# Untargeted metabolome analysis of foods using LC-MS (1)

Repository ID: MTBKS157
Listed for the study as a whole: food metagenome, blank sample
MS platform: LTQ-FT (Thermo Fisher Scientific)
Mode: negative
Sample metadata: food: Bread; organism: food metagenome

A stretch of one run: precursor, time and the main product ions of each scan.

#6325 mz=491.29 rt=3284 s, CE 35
mass	int
311.25	63
329.33	1000
401.14	139
431.26	45
455.22	60
456.28	49
473.21	72

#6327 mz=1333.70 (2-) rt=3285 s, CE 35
mass	int
1289.73	493
1311.67	1000

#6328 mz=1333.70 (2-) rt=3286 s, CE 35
mass	int
1290.13	421
1312.04	1000

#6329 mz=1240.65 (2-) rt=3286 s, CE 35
mass	int
1196.79	502
1218.73	1000

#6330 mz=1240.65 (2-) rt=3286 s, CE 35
mass	int
1196.56	150
1197.24	263
1218.89	1000

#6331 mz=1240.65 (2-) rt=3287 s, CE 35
mass	int
1196.56	520
1218.49	1000

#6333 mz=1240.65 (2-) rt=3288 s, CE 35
mass	int
1196.59	368
1197.22	143
1218.73	1000

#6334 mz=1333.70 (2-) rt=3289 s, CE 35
mass	int
1290.06	508
1312.02	1000

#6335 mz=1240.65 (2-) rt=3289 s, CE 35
mass	int
1196.60	193
1197.31	250
1218.89	1000

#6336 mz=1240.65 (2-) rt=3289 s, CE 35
mass	int
1196.53	545
1218.52	1000

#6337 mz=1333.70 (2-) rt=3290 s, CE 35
mass	int
1289.58	541
1311.52	1000

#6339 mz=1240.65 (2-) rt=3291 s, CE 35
mass	int
1196.92	417
1218.86	1000

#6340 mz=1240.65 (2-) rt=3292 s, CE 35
mass	int
1196.60	531
1218.54	1000

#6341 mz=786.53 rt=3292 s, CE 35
mass	int
283.28	52
415.35	55
417.19	95
419.27	156
699.46	1000
700.42	604

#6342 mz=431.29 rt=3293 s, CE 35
mass	int
245.17	124
307.36	104
359.38	1000
371.45	93
385.25	42
395.20	49
403.47	76
413.32	148

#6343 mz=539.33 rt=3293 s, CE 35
mass	int
343.25	289
432.36	339
444.50	149
450.14	1000
461.36	197
462.25	145
479.43	212
480.27	594
504.18	154
522.06	226

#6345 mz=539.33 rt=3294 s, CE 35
mass	int
419.31	44
431.28	560
443.34	152
449.22	1000
461.08	249
478.63	47
479.23	510
503.17	176
509.13	42
521.29	209

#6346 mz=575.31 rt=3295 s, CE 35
mass	int
401.39	58
419.12	43
431.37	1000
443.38	90
449.09	839
461.28	121
479.27	133
521.21	70
538.98	176

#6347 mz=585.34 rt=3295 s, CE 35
mass	int
359.09	284
419.25	250
512.19	237
535.54	183
537.30	745
539.01	1000
548.99	239
564.39	357
567.35	950
568.51	213

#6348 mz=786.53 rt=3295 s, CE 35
mass	int
281.27	76
283.34	65
417.37	83
418.40	41
419.36	134
420.38	56
437.41	42
699.43	1000
700.42	944

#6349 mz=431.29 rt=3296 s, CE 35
mass	int
221.23	53
245.25	154
307.39	98
359.32	1000
371.29	129
403.42	108
413.32	145

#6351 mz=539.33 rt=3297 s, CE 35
mass	int
419.23	69
431.30	494
443.36	104
448.65	148
449.29	1000
461.16	251
478.60	88
479.25	581
503.18	147
521.15	203

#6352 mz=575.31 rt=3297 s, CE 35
mass	int
401.36	80
419.14	44
431.29	1000
443.34	104
449.19	845
461.12	99
479.10	192
521.21	63
539.25	128

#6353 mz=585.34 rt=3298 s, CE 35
mass	int
451.32	210
467.92	212
477.32	291
489.28	196
537.28	907
539.10	1000
541.31	305
549.50	177
566.49	336
567.36	233

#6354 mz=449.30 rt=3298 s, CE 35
mass	int
414.27	45
431.33	1000

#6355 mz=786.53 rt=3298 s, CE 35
mass	int
283.26	73
417.27	70
418.46	68
419.37	186
420.37	41
437.38	59
699.45	1000
700.42	868

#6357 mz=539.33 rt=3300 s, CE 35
mass	int
419.06	125
431.30	421
443.44	63
449.20	1000
461.26	256
479.09	533
503.18	132
521.14	137

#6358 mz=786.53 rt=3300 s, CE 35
mass	int
283.34	62
417.30	64
419.36	137
699.42	1000

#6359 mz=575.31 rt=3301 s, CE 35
mass	int
359.43	44
419.25	72
431.29	1000
443.29	85
449.07	919
461.29	118
479.12	217
521.27	43
539.06	219

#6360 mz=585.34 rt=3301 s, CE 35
mass	int
359.23	491
383.10	389
449.24	366
489.01	190
535.50	385
537.29	786
539.02	1000
549.48	384
564.34	212
567.13	333

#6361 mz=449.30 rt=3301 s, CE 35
mass	int
414.35	56
431.28	1000

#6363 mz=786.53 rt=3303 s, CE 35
mass	int
283.33	57
417.19	75
419.36	120
699.42	1000

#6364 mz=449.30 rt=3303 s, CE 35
mass	int
414.22	42
431.36	1000

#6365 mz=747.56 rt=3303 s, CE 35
mass	int
687.59	1000

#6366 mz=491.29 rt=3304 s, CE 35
mass	int
329.27	1000
371.23	43
401.26	297
454.17	86
455.21	118
456.34	121
473.19	58

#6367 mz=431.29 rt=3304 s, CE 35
mass	int
221.13	49
245.25	115
307.31	81
359.36	1000
371.40	102
395.36	43
403.38	111
413.37	118

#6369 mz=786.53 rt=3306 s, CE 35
mass	int
283.38	44
417.33	88
419.35	144
437.33	43
698.90	52
699.56	1000

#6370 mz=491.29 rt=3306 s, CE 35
mass	int
329.34	1000
401.21	317
431.38	90
454.28	98
455.11	115
456.24	169
473.28	108

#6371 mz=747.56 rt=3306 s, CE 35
mass	int
687.67	1000

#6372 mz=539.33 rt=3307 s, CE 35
mass	int
255.16	48
420.16	62
432.26	384
444.44	132
450.06	1000
462.06	144
468.77	68
480.26	636
504.07	312
521.95	207

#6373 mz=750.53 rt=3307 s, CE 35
mass	int
689.80	116
690.57	1000

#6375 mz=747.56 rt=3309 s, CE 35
mass	int
687.71	1000

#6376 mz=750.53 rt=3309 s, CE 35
mass	int
345.38	54
690.40	1000
728.06	55
732.43	42

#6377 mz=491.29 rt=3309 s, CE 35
mass	int
170.99	41
329.33	1000
371.30	66
401.18	257
431.23	96
454.23	102
455.27	155
456.25	199
473.13	94

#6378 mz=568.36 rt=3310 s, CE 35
mass	int
508.34	1000

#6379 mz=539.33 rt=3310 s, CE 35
mass	int
432.22	295
441.38	102
444.35	220
449.41	297
450.17	676
462.33	248
480.33	1000
502.19	261
504.11	401
522.47	430

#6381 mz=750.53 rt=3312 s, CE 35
mass	int
690.34	1000

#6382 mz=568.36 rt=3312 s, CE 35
mass	int
508.37	1000
532.08	105

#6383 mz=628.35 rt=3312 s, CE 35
mass	int
568.32	1000
592.37	83

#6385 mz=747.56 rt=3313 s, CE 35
mass	int
687.58	69
688.64	1000

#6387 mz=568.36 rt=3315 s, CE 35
mass	int
508.34	1000
532.01	42

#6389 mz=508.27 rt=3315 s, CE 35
mass	int
153.01	214
283.35	434
293.37	80
311.33	1000
434.32	606
470.09	56
472.17	268
490.91	70

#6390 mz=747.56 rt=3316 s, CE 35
mass	int
478.29	60
561.34	47
661.49	54
676.39	42
687.73	195
688.61	1000
712.15	67
731.17	69

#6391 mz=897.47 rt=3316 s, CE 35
mass	int
329.42	272
415.38	136
551.22	63
567.35	218
585.31	1000
641.35	70
850.83	61
853.90	93
875.02	170
879.45	271

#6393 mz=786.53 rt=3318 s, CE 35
mass	int
279.18	50
283.42	45
415.35	44
417.30	95
418.34	46
419.36	189
420.46	51
699.48	1000
700.44	872

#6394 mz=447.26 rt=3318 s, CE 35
mass	int
309.33	45
327.45	65
401.19	1000
409.52	45
411.12	42
412.00	58

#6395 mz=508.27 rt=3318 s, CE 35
mass	int
152.96	252
223.15	69
283.37	245
311.25	1000
434.31	426
435.34	46
470.25	102
471.43	46
472.20	270
489.62	67

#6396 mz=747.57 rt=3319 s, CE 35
mass	int
661.35	49
688.56	1000

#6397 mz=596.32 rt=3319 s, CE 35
mass	int
535.38	111
536.37	1000

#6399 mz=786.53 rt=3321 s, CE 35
mass	int
281.34	43
283.43	48
417.30	61
419.26	110
699.45	1000
700.51	512

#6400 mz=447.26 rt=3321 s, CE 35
mass	int
309.23	83
327.21	85
401.20	1000

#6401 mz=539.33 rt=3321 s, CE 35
mass	int
311.25	223
431.35	515
443.38	271
448.80	1000
449.51	579
479.10	609
495.34	146
503.30	660
504.14	149
521.06	376

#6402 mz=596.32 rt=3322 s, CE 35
mass	int
536.31	1000

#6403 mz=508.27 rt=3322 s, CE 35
mass	int
152.90	260
170.71	96
223.24	109
283.41	842
299.33	90
311.18	1000
434.34	998
470.36	127
472.04	267
490.19	101

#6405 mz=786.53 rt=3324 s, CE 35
mass	int
283.40	52
417.33	72
419.27	97
420.48	55
699.43	1000
700.45	505

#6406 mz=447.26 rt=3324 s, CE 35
mass	int
309.36	98
327.37	71
401.14	1000
429.10	52

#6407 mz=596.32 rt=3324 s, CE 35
mass	int
535.07	74
536.38	1000

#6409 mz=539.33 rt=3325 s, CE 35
mass	int
313.19	136
431.28	588
442.68	210
443.41	312
449.15	1000
461.25	129
479.36	883
493.06	373
503.14	554
521.25	354

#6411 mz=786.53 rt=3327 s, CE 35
mass	int
283.27	57
417.38	71
419.42	137
699.42	1000

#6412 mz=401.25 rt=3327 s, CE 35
mass	int
309.20	1000
321.09	64
327.27	737
329.21	152
357.20	207
362.99	123
364.13	62
365.08	94
371.19	63
383.19	378

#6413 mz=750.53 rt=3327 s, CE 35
mass	int
670.42	101
674.33	41
691.53	1000
715.14	41

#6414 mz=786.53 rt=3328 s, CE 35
mass	int
284.19	43
417.23	69
418.36	72
419.42	83
420.45	80
699.72	174
700.55	1000
701.57	604

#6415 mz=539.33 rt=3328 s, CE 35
mass	int
431.28	788
448.48	383
449.14	1000
461.33	327
479.37	317
493.16	483
495.14	340
502.18	289
503.19	430
521.07	511

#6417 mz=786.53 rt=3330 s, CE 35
mass	int
417.28	79
419.29	114
699.39	1000

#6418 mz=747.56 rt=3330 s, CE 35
mass	int
687.58	1000

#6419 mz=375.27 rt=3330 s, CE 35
mass	int
164.08	89
225.17	1000
227.21	129
237.19	812
245.25	668
271.23	127
288.32	215
302.29	643
346.35	161
357.30	146

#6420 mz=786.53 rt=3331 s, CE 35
mass	int
417.43	52
418.34	41
419.27	56
420.32	65
699.38	66
700.46	1000
701.41	464

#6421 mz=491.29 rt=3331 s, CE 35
mass	int
275.29	49
311.24	119
329.32	1000
401.19	231
431.30	93
445.31	122
454.09	206
455.29	200
456.21	440
473.30	187

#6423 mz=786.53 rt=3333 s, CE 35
mass	int
283.39	49
417.34	81
419.37	126
699.44	1000

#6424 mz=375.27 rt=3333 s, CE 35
mass	int
164.02	121
196.16	134
225.13	1000
227.17	112
237.19	729
243.29	107
245.21	614
288.36	212
302.33	726
346.33	130

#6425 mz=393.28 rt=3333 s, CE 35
mass	int
375.37	1000

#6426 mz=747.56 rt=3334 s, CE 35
mass	int
687.57	1000

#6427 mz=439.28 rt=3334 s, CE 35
mass	int
375.43	133
393.14	1000

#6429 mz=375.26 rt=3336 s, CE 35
mass	int
164.06	146
196.09	155
225.17	1000
227.15	148
237.13	868
245.21	733
271.19	143
288.23	188
302.22	918
346.29	113

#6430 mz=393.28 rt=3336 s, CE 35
mass	int
375.28	1000

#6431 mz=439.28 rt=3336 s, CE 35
mass	int
375.39	96
393.11	1000

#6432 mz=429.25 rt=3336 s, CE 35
mass	int
375.27	1000
393.07	461

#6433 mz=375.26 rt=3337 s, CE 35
mass	int
225.10	1000
226.16	256
237.20	873
238.24	253
245.19	767
246.28	278
271.24	161
302.20	856
303.23	373
346.23	202

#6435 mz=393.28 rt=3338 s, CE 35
mass	int
375.36	1000

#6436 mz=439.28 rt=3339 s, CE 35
mass	int
375.42	97
393.12	1000

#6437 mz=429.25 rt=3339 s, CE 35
mass	int
375.30	1000
393.10	485

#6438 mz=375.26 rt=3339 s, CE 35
mass	int
164.05	176
225.10	1000
226.13	265
237.12	799
238.18	229
245.17	737
246.22	275
288.26	207
302.27	885
303.27	349

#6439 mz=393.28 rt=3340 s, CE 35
mass	int
358.21	137
376.34	1000

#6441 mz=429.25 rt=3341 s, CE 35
mass	int
375.29	1000
393.14	431

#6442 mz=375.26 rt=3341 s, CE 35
mass	int
225.13	1000
226.10	284
237.16	825
238.21	255
245.20	782
246.24	331
288.28	199
302.23	915
303.34	425
346.30	187

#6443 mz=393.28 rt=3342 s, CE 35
mass	int
358.19	195
376.25	1000

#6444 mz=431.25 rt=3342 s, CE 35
mass	int
375.31	1000
376.34	364
377.38	110
393.11	398
394.13	293
395.16	100

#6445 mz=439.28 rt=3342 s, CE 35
mass	int
376.36	80
393.39	155
394.21	1000

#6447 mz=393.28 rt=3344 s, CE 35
mass	int
358.16	299
359.08	42
376.29	1000

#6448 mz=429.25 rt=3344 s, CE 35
mass	int
375.29	1000
376.32	391
377.41	113
393.14	470
394.13	241
395.16	85

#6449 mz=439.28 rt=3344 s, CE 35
mass	int
376.41	174
393.50	174
394.19	1000
404.08	53

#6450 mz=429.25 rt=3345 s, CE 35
mass	int
375.34	664
376.37	1000
392.25	93
393.19	364
394.24	573

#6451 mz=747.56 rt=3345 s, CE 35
mass	int
687.61	1000

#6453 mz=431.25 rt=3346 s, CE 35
mass	int
359.39	43
375.30	1000
376.33	279
377.34	88
393.18	430
394.19	219
395.27	69

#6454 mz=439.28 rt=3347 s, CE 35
mass	int
376.29	183
393.39	196
394.17	1000
404.07	63

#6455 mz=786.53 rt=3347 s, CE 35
mass	int
281.39	45
283.47	56
417.05	94
418.40	48
419.35	111
420.37	68
699.44	1000
700.44	838

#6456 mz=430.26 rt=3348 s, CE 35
mass	int
375.27	487
376.41	1000
392.08	76
393.22	348
394.13	465

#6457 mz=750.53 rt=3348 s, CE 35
mass	int
690.36	1000

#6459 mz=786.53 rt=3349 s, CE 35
mass	int
283.51	76
417.28	75
419.38	162
420.31	63
437.06	46
699.48	1000
700.45	810

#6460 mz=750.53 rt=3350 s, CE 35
mass	int
690.38	1000

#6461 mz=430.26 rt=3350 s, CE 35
mass	int
375.24	410
376.32	1000
392.16	200
393.25	303
394.08	661
412.11	46

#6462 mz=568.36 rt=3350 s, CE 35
mass	int
508.42	1000

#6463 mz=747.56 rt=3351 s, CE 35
mass	int
687.50	132
688.72	1000
701.95	53
712.24	67

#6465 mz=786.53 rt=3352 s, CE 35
mass	int
283.33	69
415.33	44
417.24	108
419.35	129
699.44	1000
700.52	538

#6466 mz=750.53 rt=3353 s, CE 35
mass	int
690.38	1000

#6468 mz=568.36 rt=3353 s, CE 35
mass	int
508.47	1000
532.18	59

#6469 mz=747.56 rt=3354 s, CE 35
mass	int
314.28	44
687.61	107
688.59	1000
730.23	54

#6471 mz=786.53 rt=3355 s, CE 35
mass	int
283.35	46
415.23	40
417.29	69
419.33	105
699.42	1000
